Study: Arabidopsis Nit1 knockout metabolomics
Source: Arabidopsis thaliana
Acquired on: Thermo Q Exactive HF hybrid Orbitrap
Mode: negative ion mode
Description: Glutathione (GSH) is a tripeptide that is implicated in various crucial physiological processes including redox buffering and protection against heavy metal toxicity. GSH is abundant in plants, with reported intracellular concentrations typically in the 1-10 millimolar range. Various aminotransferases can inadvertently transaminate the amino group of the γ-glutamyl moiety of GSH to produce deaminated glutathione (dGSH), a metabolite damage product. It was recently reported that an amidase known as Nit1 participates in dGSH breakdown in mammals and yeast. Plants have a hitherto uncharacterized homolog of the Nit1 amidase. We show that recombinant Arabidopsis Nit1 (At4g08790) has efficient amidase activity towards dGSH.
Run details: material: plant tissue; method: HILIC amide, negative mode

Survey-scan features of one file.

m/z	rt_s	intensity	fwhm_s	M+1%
101.0232	618	8.9e5	8	-
322.9170	619	4.2e5	9	12
288.9366	619	3.4e5	8	-
305.9269	619	3.0e5	8	16
100.9324	619	2.8e5	4	-
304.9142	620	1.7e6	10	-
178.9482	620	5.2e5	12	3
434.8722	620	4.5e5	9	8
191.9456	621	1.3e6	27	-
146.9610	621	8.1e5	11	-
112.9844	621	4.4e5	8	-
100.9324	621	2.8e5	1	-
208.9360	621	3.6e6	10	2
338.8945	621	4.1e5	17	-
321.9043	622	7.4e5	14	-
112.9844	624	5.1e5	8	-
197.8893	624	3.9e5	21	-
96.9685	626	7.5e5	2	-
101.0233	627	7.5e5	3	-
146.9610	630	5.2e5	2	-
209.9486	631	2.2e6	22	13
224.9085	631	4.6e5	130	-
96.9589	632	5.2e5	4	-
146.9611	632	3.8e5	2	-
133.0131	632	3.2e5	5	-
91.0025	633	1.6e6	3	-
96.9685	633	7.0e5	3	-
158.9776	633	5.8e5	5	-
96.9589	634	5.1e5	4	-
146.9610	634	3.3e5	5	-
133.0132	634	3.6e5	3	-
112.9844	639	5.1e5	10	-
96.9589	639	4.8e5	2	-
96.9589	641	4.6e5	8	-
213.8827	641	4.6e5	28	-
170.8324	641	4.3e5	26	-
101.0232	641	8.7e5	10	-
240.9020	641	7.8e5	87	-
168.8354	641	3.1e5	19	-
158.9776	642	4.1e5	11	-
112.9844	644	4.6e5	3	4
133.0132	650	6.3e5	13	-
112.9845	650	5.4e5	12	-
197.8516	650	1.2e6	72	-
195.8546	650	9.9e5	76	-
101.0232	650	8.9e5	7	6
199.8493	650	5.8e5	76	-
175.0240	653	5.2e5	3	-
96.9589	653	3.9e5	20	-
158.9776	653	3.1e5	22	-
96.9685	654	6.8e5	3	-
133.0132	658	1.0e6	8	5
101.0232	658	9.1e5	10	-
112.9846	659	4.8e5	2	2
96.9685	664	5.9e5	4	-
133.0132	670	7.5e5	7	-
96.9684	678	6.2e5	4	-
101.0232	679	8.5e5	4	-
112.9844	679	5.6e5	21	-
96.9684	680	5.8e5	9	-
133.0132	681	7.5e5	11	-
222.8739	681	4.3e5	94	-
132.8667	681	3.3e5	2	-
96.9684	681	6.0e5	3	-
224.8709	681	3.7e5	87	-
112.9844	682	5.6e5	5	-
132.8668	686	2.8e5	5	-
101.0232	687	7.8e5	4	-
101.0232	689	8.6e5	5	-
112.9845	691	5.7e5	8	-
146.9377	691	4.2e5	55	-
132.8668	691	3.5e5	7	-
96.9684	693	5.6e5	6	-
112.9844	694	5.5e5	6	2
190.9278	696	4.9e5	93	-
132.8668	696	3.1e5	7	-
96.9684	697	5.4e5	9	-
133.0132	697	6.5e5	13	-
178.9770	700	7.6e5	39	-
146.9376	700	4.2e5	43	-
154.9732	700	2.9e5	39	-
180.9727	702	1.0e6	40	-
168.8862	703	1.2e6	106	-
239.9035	703	9.6e5	84	-
212.8843	703	5.6e5	107	-
206.9723	703	4.8e5	42	-
101.0233	704	8.2e5	3	-
112.9844	705	5.4e5	12	-
101.0232	705	8.2e5	6	-
112.9844	707	5.3e5	4	-
91.0024	709	1.7e6	7	-
96.9684	709	4.9e5	7	-
170.8833	709	3.8e5	97	-
132.8667	709	3.4e5	5	-
216.8766	712	2.8e6	107	-
195.9054	712	1.9e6	85	-
132.8667	712	3.6e5	8	-
101.0232	715	8.0e5	14	-
96.9684	715	4.8e5	14	-
112.9844	722	5.5e5	18	-
187.8604	724	2.1e6	158	-
189.8574	724	1.3e6	156	-
132.8667	724	3.3e5	6	-
133.0131	726	7.9e5	21	-
112.9844	728	5.6e5	6	-
96.9684	728	3.9e5	3	-
275.9973	737	2.7e5	102	-
112.9844	738	5.4e5	3	-
96.9684	739	3.7e5	11	-
112.9844	741	5.7e5	11	-
132.8667	745	2.9e5	5	-
101.0232	749	6.9e5	2	-
96.9684	749	3.3e5	4	-
112.9844	751	5.7e5	5	-
101.0232	754	7.1e5	5	-
112.9844	754	5.5e5	10	-
101.0232	755	6.3e5	6	-
133.0131	758	8.3e5	29	-
133.0131	760	8.0e5	13	-
96.9684	762	3.0e5	4	-
112.9846	767	5.0e5	2	-
91.0024	768	1.9e6	52	-
101.0233	771	6.3e5	2	-
133.0132	775	7.6e5	4	-
112.9844	775	5.2e5	9	-
162.9390	776	5.1e5	35	-
112.9846	780	4.6e5	3	-
133.0132	783	7.7e5	13	-
91.0024	784	1.9e6	19	-
112.9844	788	4.7e5	6	-
112.9844	790	4.8e5	3	-
133.0132	791	7.1e5	4	-
112.9844	793	4.8e5	3	3
112.9846	796	4.4e5	1	-
133.0131	798	6.8e5	28	-
243.8991	799	1.4e6	144	-
101.0232	799	5.8e5	3	-
316.9212	799	5.7e5	80	-
112.9844	799	4.8e5	17	-
91.0024	800	1.9e6	4	-
162.9390	804	7.0e5	27	-
101.0232	805	5.8e5	4	-
91.0024	808	1.8e6	12	-
231.9433	810	1.2e6	111	-
401.8989	810	3.1e5	70	-
162.9390	810	6.9e5	5	-
245.8947	813	5.0e5	173	-
112.9844	814	4.4e5	12	-
91.0025	817	1.8e6	2	-
162.9390	823	7.7e5	11	-
112.9846	823	3.6e5	2	-
209.9486	824	1.5e6	80	-
133.0133	826	5.0e5	2	-
133.0132	829	5.4e5	2	-
112.9844	831	4.0e5	7	-
112.9844	835	3.8e5	2	-
100.9324	838	4.3e5	5	-
91.0024	840	1.9e6	20	-
162.9390	841	9.4e5	25	-
100.9324	841	4.9e5	3	-
134.8936	841	3.7e5	3	-
112.9844	842	3.8e5	5	-
116.9276	845	2.8e5	3	-
100.9324	845	5.2e5	2	-
134.8936	846	3.3e5	5	-
91.0024	847	1.8e6	4	-
119.9458	848	2.9e5	2	-
116.9274	849	3.2e5	5	-
119.9458	850	3.3e5	3	-
134.8937	851	2.9e5	3	-
100.9324	852	6.9e5	6	-
101.0232	852	3.9e5	1	-
134.8935	852	3.8e5	1	-
91.0024	853	1.8e6	5	-
112.9844	853	4.0e5	11	-
116.9273	853	3.9e5	5	-
119.9458	853	3.4e5	3	-
100.9324	855	8.1e5	3	-
134.8937	855	3.2e5	2	-
119.9458	859	4.0e5	2	-
144.9224	859	2.9e5	14	-
162.9390	860	1.1e6	12	-
116.9273	860	4.5e5	1	-
119.9458	860	4.4e5	3	-
91.0024	861	1.8e6	5	-
119.9458	864	4.6e5	3	-
116.9274	864	4.8e5	4	-
134.8938	865	4.0e5	2	-
91.0024	865	1.7e6	9	-
162.9390	867	9.9e5	7	-
116.9274	867	5.1e5	1	-
101.0232	867	4.0e5	4	-
116.9274	869	5.2e5	3	-
133.0131	869	5.1e5	6	-
162.9390	869	9.4e5	24	-
100.9324	869	1.5e6	14	-
134.8937	870	4.2e5	2	-
100.9324	871	1.6e6	2	-
119.9458	872	6.5e5	8	-
119.9458	873	6.9e5	4	-
